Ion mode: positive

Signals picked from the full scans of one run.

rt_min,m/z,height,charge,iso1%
3.94,908.988,5.8e3,-,-
3.94,908.745,4.9e3,-,-
3.94,679.860,4.2e3,-,-
3.94,399.768,3.9e3,-,-
3.94,787.602,3.7e3,-,-
3.94,679.699,3.4e3,3,115
3.94,788.621,3.4e3,-,-
3.94,734.581,3.3e3,-,-
3.94,785.592,7.4e3,-,-
3.94,815.831,3.7e3,-,-
3.95,703.592,3.6e3,-,-
3.96,834.362,3.8e3,-,-
3.96,873.960,3.0e3,-,-
3.97,786.244,2.8e3,-,-
3.97,841.397,1.3e4,-,-
3.97,946.503,7.7e3,-,-
3.97,658.746,7.0e3,-,-
3.98,797.111,1.4e4,-,-
3.98,757.455,8.8e3,-,-
3.98,946.316,8.3e3,-,-
3.98,946.758,5.0e3,-,-
3.98,842.557,3.1e3,-,-
3.99,757.306,1.3e4,-,-
3.99,946.439,9.2e3,-,-
3.99,797.323,7.4e3,-,-
3.99,891.002,6.6e3,-,-
3.99,757.557,6.5e3,-,-
3.99,799.052,5.1e3,-,-
3.99,783.572,3.2e3,-,-
3.99,810.588,2.8e3,-,-
3.99,890.827,1.1e4,-,-
4.00,721.434,7.9e3,-,-
4.00,282.907,3.3e3,-,-
4.00,806.572,2.7e3,-,-
4.01,832.722,2.8e3,-,-
4.01,188.920,1.2e4,-,-
4.02,759.403,3.6e3,-,-
4.03,255.945,1.6e4,-,-
4.03,882.357,7.1e3,-,-
4.03,934.498,4.8e3,-,-
4.03,882.469,7.9e3,-,-
4.03,797.427,3.4e3,-,-
4.04,841.447,7.0e3,-,-
4.04,832.582,2.9e3,-,-
4.04,844.549,3.0e3,-,-
4.05,841.558,5.0e3,-,-
4.05,934.618,3.7e3,-,-
4.06,836.183,5.8e3,-,-
4.06,946.313,4.9e3,-,-
4.06,282.903,3.1e3,-,-
4.08,890.706,4.7e3,-,-
4.08,847.118,4.7e3,-,-
4.08,934.257,4.5e3,-,-
4.08,934.552,3.6e3,-,-
4.08,759.574,3.1e3,-,-
4.08,847.280,3.1e3,-,-
4.08,846.941,4.2e3,-,-
4.09,983.848,5.8e3,-,-
4.09,992.710,3.4e3,-,-
4.10,427.267,3.3e3,-,-
4.10,810.597,3.4e3,-,-
4.11,890.884,4.5e3,-,-
4.11,759.562,3.2e3,-,-
4.12,836.844,2.8e3,-,-
4.12,841.224,4.9e3,-,-
4.13,296.117,3.9e3,-,-
4.13,992.407,3.6e3,-,-
4.13,936.114,2.7e3,-,-
4.14,299.111,7.0e3,-,-
4.14,786.593,4.8e3,1,68
4.14,989.999,4.3e3,-,-
4.14,780.548,3.5e3,-,-
4.14,776.421,3.4e3,-,-
4.14,988.764,1.3e4,-,-
4.14,991.060,5.0e3,-,-
4.14,797.112,4.7e3,-,-
4.15,988.707,1.2e4,-,-
4.15,988.591,1.2e4,-,-
4.15,933.836,7.6e3,-,-
4.15,885.857,4.6e3,-,-
4.15,987.711,4.4e3,-,-
4.15,788.620,3.4e3,-,-
4.15,932.943,3.1e3,-,-
4.15,988.648,1.2e4,-,-
4.15,933.948,6.6e3,-,-
4.17,761.592,3.0e3,-,-
4.17,375.234,2.9e3,-,-
4.19,213.146,3.1e3,-,-
4.21,471.183,1.9e4,1,17
4.22,261.110,5.6e3,-,-
4.22,266.174,3.7e3,-,-
4.22,357.136,3.6e3,-,-
4.22,882.582,3.0e3,-,-
4.23,282.903,3.4e3,-,-
4.25,282.907,3.4e3,-,-
4.25,307.180,6.7e3,-,-
4.26,314.136,5.8e3,1,33
4.26,929.494,4.0e3,-,-
4.26,852.033,3.0e3,-,-
4.26,929.312,5.2e3,-,-
4.26,851.867,5.1e3,-,-
4.26,786.581,2.8e3,-,-
4.27,356.078,2.9e3,-,-
4.27,479.141,2.1e4,1,18
4.27,472.135,3.1e3,-,-
4.28,439.160,6.4e3,-,-
4.28,946.316,3.6e3,-,-
4.28,470.136,3.3e3,-,-
4.29,929.128,9.2e3,-,-
4.29,290.073,8.6e3,-,-
4.29,292.073,4.1e3,-,-
4.29,202.215,8.9e3,-,-
4.32,918.218,8.6e3,-,-
4.33,918.403,8.0e3,-,-
4.33,918.582,4.7e3,-,-
4.34,842.038,3.7e3,-,-
4.35,199.182,1.2e4,-,-
4.35,262.236,5.9e3,-,-
4.35,841.863,3.8e3,-,-
4.37,782.576,3.5e3,-,-
4.38,784.587,2.8e3,-,-
4.39,786.599,3.2e3,-,-
4.39,245.135,6.9e3,-,-
4.39,163.075,3.7e3,-,-
4.39,226.215,3.2e3,-,-
4.39,323.081,3.2e3,-,-
4.40,129.978,2.7e3,-,-
4.40,246.151,7.6e3,-,-
4.41,257.975,4.7e3,-,-
4.42,216.101,2.8e3,-,-
4.43,210.186,3.3e3,-,-
4.43,782.562,2.7e3,-,-
4.43,236.999,3.0e3,-,-
4.45,219.896,3.9e3,-,-
4.46,282.907,3.6e3,-,-
4.48,237.002,2.8e3,-,-
4.49,169.045,4.4e3,-,-
4.51,192.137,3.4e3,-,-
4.51,101.950,7.9e3,-,-
4.51,151.035,6.3e3,-,-
4.51,280.099,5.7e3,-,-
4.51,100.112,4.2e3,-,-
4.51,216.950,3.2e3,-,-
4.54,118.064,8.6e3,-,-
4.54,181.121,3.3e3,-,-
4.55,557.217,4.1e3,1,38
4.59,259.094,2.8e3,-,-
4.60,287.173,1.1e4,1,13
4.62,367.135,9.4e3,1,17
4.62,282.907,3.8e3,-,-
4.63,255.945,1.6e4,-,-
4.65,250.177,1.0e4,-,-
4.67,279.092,9.9e3,-,-
4.67,219.899,3.9e3,-,-
4.67,301.075,3.6e3,-,-
4.67,362.194,5.5e3,-,-
4.69,118.064,9.0e3,-,-
4.70,271.184,9.3e3,-,-
4.71,247.173,3.9e3,-,-
4.72,118.121,8.4e3,-,-
4.72,344.211,4.4e3,1,35
4.73,782.564,2.7e3,-,-
4.73,308.125,4.7e3,-,-
4.73,270.168,2.7e3,-,-
4.76,118.064,8.8e3,-,-
4.76,90.526,4.1e3,-,-
4.76,167.548,2.8e3,-,-
4.77,156.040,5.1e3,-,-
4.77,236.999,3.1e3,-,-
4.77,255.942,1.5e4,-,-
4.78,359.289,7.1e3,-,-
4.79,257.975,4.6e3,-,-
4.79,282.903,4.2e3,-,-
4.80,219.896,4.6e3,-,-
4.80,82.014,3.8e3,-,-
4.81,257.979,4.6e3,-,-
4.83,353.157,1.1e4,1,17
4.84,786.601,2.8e3,-,-
4.85,208.943,4.8e3,-,-
4.86,475.242,4.9e3,-,-
4.86,365.278,4.0e3,-,-
4.87,257.975,4.8e3,-,-
4.87,282.907,4.2e3,-,-
4.87,255.157,3.5e3,-,-
4.88,171.992,4.2e3,-,-
4.89,218.151,4.4e3,-,-
4.89,350.141,3.2e3,-,-
4.90,128.951,1.4e4,-,-
4.91,256.263,3.4e3,-,-
4.93,90.506,4.2e3,-,-
4.94,282.903,4.2e3,-,-
4.94,318.301,4.2e3,-,-
4.94,154.003,3.1e3,-,-
4.96,344.216,2.7e3,-,-
4.97,614.182,1.0e4,1,35
4.97,616.428,4.7e3,-,-
4.97,357.083,3.8e3,2,41
4.97,684.163,3.4e3,1,43
4.98,700.129,4.5e3,1,40
4.98,348.079,3.0e3,2,39
4.98,245.077,4.7e3,-,-
4.98,149.022,2.8e3,-,-
4.99,385.306,8.5e3,1,20
4.99,245.080,4.4e3,-,-
4.99,358.227,3.8e3,-,-
5.00,112.978,1.2e4,-,-
5.00,288.287,8.5e3,1,20
5.01,260.925,3.4e3,-,-
5.01,280.099,7.8e3,-,-
5.01,231.907,7.0e3,-,-
5.01,100.112,3.9e3,-,-
5.02,169.045,4.7e3,-,-
5.02,169.976,3.1e3,-,-
5.02,255.945,1.9e4,-,-
5.02,158.960,9.0e3,-,-
5.05,272.257,8.6e3,-,-
5.05,257.975,4.4e3,-,-
5.05,165.044,3.1e3,-,-
5.06,272.933,9.7e3,-,-
5.06,260.238,3.1e3,-,-
5.06,239.966,1.0e4,-,-
5.06,232.927,9.0e3,-,-
5.08,282.907,4.3e3,-,-
5.08,90.526,4.3e3,-,-
5.08,256.954,3.5e3,-,-
5.11,443.233,7.2e3,1,27
5.11,537.204,1.2e4,1,21
5.11,535.205,1.1e4,1,23
5.11,318.105,9.7e3,1,15
5.12,244.261,5.1e3,-,-
5.13,229.139,2.7e3,-,-
5.13,236.999,2.7e3,-,-
5.14,282.903,4.5e3,-,-
5.16,254.249,8.7e3,1,18
5.16,254.246,9.3e3,1,16
5.16,327.008,3.1e3,-,-
5.16,329.003,2.8e3,-,-
5.17,348.990,4.8e3,-,-
5.17,348.214,4.5e3,-,-
5.17,350.986,4.0e3,-,-
5.18,255.942,1.7e4,-,-
5.18,214.252,1.5e4,1,14
5.19,327.178,5.4e3,-,-
5.19,419.238,2.9e3,-,-
5.21,256.299,6.3e3,-,-
5.22,388.307,2.7e3,1,33
5.22,288.287,3.3e3,-,-
5.22,129.979,3.3e3,-,-
5.23,228.267,5.2e3,-,-
5.24,230.246,2.1e4,1,13
5.25,344.281,5.0e3,1,17
5.28,255.945,1.7e4,1,18
5.28,238.216,5.0e3,-,-
5.29,839.463,5.3e3,-,-
5.30,839.256,3.4e3,-,-
5.30,839.661,4.2e3,-,-
5.30,839.863,3.4e3,-,-
5.32,174.127,2.0e4,1,14
5.34,209.190,3.9e3,1,22
5.34,298.271,5.1e3,-,-
5.34,176.971,3.3e3,-,-
5.35,168.023,3.2e3,-,-
5.36,324.234,1.0e4,1,20
5.38,217.107,2.7e3,-,-
5.39,261.110,3.0e3,-,-
5.40,236.999,2.9e3,-,-
5.41,453.169,6.5e3,1,23
5.42,437.193,2.0e4,1,21
5.42,415.211,5.6e3,1,26
5.42,514.316,4.9e3,-,-
5.42,286.272,3.5e3,-,-
5.44,362.173,4.9e3,1,27
5.45,238.109,2.1e4,2,23
5.45,325.138,9.9e3,1,16
5.45,307.127,8.2e3,1,15
5.45,159.076,8.0e3,-,-
5.45,521.218,5.8e3,1,31
5.45,482.321,5.1e3,1,26
5.45,268.261,4.6e3,-,-
5.45,230.122,3.4e3,-,-
5.47,288.200,8.6e3,1,16
5.48,301.133,2.7e3,-,-
5.49,337.233,4.2e3,1,19
5.50,293.210,8.2e3,-,-
5.50,468.310,4.5e3,1,24
5.50,226.145,3.8e3,2,31
5.50,229.139,2.7e3,-,-
5.50,395.325,5.8e3,1,27
5.50,435.317,3.0e3,-,-
5.51,457.231,7.1e3,1,23
5.51,280.096,4.2e3,-,-
5.51,192.941,2.9e3,-,-
5.52,167.011,1.9e4,-,-
5.52,282.903,4.2e3,-,-
5.52,256.954,3.4e3,-,-
5.52,539.208,1.5e4,1,21
5.54,531.266,4.8e3,1,30
5.55,256.168,4.8e3,-,-
5.55,318.300,1.4e4,1,19
5.55,258.281,4.3e3,1,23
5.55,236.999,2.8e3,-,-
5.56,258.278,4.9e3,1,20
5.57,239.966,1.0e4,-,-
5.57,288.200,9.7e3,1,18
5.58,786.593,3.2e3,-,-
5.59,184.002,1.0e4,-,-
5.59,282.907,4.5e3,-,-
5.61,455.384,1.5e4,1,24
5.61,175.130,5.9e3,1,14
5.62,382.316,9.1e3,1,19
5.62,375.215,3.0e3,-,-
5.62,552.262,4.0e3,-,-
5.62,149.060,3.2e3,-,-
5.63,104.106,1.4e4,-,-
5.63,490.290,6.2e3,1,22
5.63,253.633,1.0e4,-,-
5.63,321.130,4.6e3,1,24
5.64,263.201,5.0e3,-,-
5.64,270.316,4.5e3,-,-
5.65,282.277,4.5e3,-,-
5.65,82.016,3.5e3,-,-
5.67,255.945,1.5e4,-,-
5.67,278.638,3.4e3,-,-
5.67,149.081,2.7e3,-,-
5.68,518.324,1.3e4,1,25
5.68,282.903,4.3e3,-,-
5.68,384.294,3.3e3,1,23
5.68,389.251,3.1e3,-,-
5.69,494.322,1.5e4,1,24
5.69,542.324,5.9e3,1,27
5.69,266.638,3.7e3,-,-
5.69,603.531,2.8e3,-,-
5.70,350.254,5.5e3,1,24
5.70,446.313,2.8e3,-,-
5.71,229.139,2.8e3,-,-
5.72,241.175,2.8e3,-,-
5.72,167.548,3.0e3,-,-
5.73,185.114,4.5e3,-,-
5.73,225.908,3.4e3,-,-
5.74,266.284,5.4e3,-,-
5.74,273.169,3.0e3,-,-
5.74,284.292,1.6e4,1,15
5.74,322.270,9.4e3,-,-
5.74,149.060,8.4e3,-,-
5.75,252.269,6.6e3,-,-
5.75,264.268,5.0e3,-,-
5.75,384.241,2.7e3,-,-
5.75,478.291,1.0e4,1,24
5.76,445.338,3.8e3,1,28
5.76,512.334,3.4e3,-,-
5.77,245.615,3.5e3,2,27
5.77,447.180,2.7e3,-,-
5.78,490.227,2.7e3,-,-
5.79,416.338,1.9e4,1,23
5.80,267.139,9.6e3,-,-
5.80,308.615,6.2e3,2,37
5.80,494.551,5.3e3,-,-
5.80,258.650,3.2e3,2,46
5.81,374.317,1.2e4,1,24
5.81,578.277,1.2e4,1,31
5.81,396.295,3.7e3,1,27
5.81,595.265,3.5e3,1,32
5.81,275.644,3.1e3,2,31
5.81,242.282,1.1e4,-,-
5.82,605.546,5.1e3,-,-
5.83,502.292,7.6e3,-,-
5.83,482.325,4.8e3,1,22
5.83,398.315,2.8e3,-,-
5.84,229.142,2.7e3,-,-
5.84,361.273,1.1e4,1,25
5.84,277.236,1.1e4,1,17
5.84,659.248,5.9e3,1,31
5.84,225.911,3.3e3,-,-
5.84,315.192,3.2e3,-,-
5.84,256.197,3.2e3,-,-
5.85,258.278,6.0e3,1,19
5.85,643.287,3.5e3,1,34
5.85,330.131,3.1e3,-,-
5.85,304.300,1.4e4,1,20
5.85,432.418,3.6e3,1,33
5.85,330.126,3.0e3,-,-
5.86,321.263,2.1e4,1,15
5.86,511.157,1.4e4,1,24
5.86,359.237,2.7e3,-,-
5.87,527.131,9.3e3,1,23
5.87,437.191,3.0e3,-,-
5.87,255.945,1.3e4,-,-
5.87,82.014,3.4e3,-,-
5.88,256.299,4.8e3,-,-
5.88,217.101,3.3e3,-,-
5.88,790.556,3.0e3,-,-
5.89,478.290,1.5e4,1,25
5.89,355.207,3.8e3,-,-
5.90,225.911,3.4e3,-,-
5.90,502.292,1.3e4,1,24
5.90,284.292,7.9e3,-,-
5.90,168.023,2.7e3,-,-
5.91,542.322,1.7e4,1,28
5.91,568.341,6.4e3,1,28
5.91,229.139,2.9e3,-,-
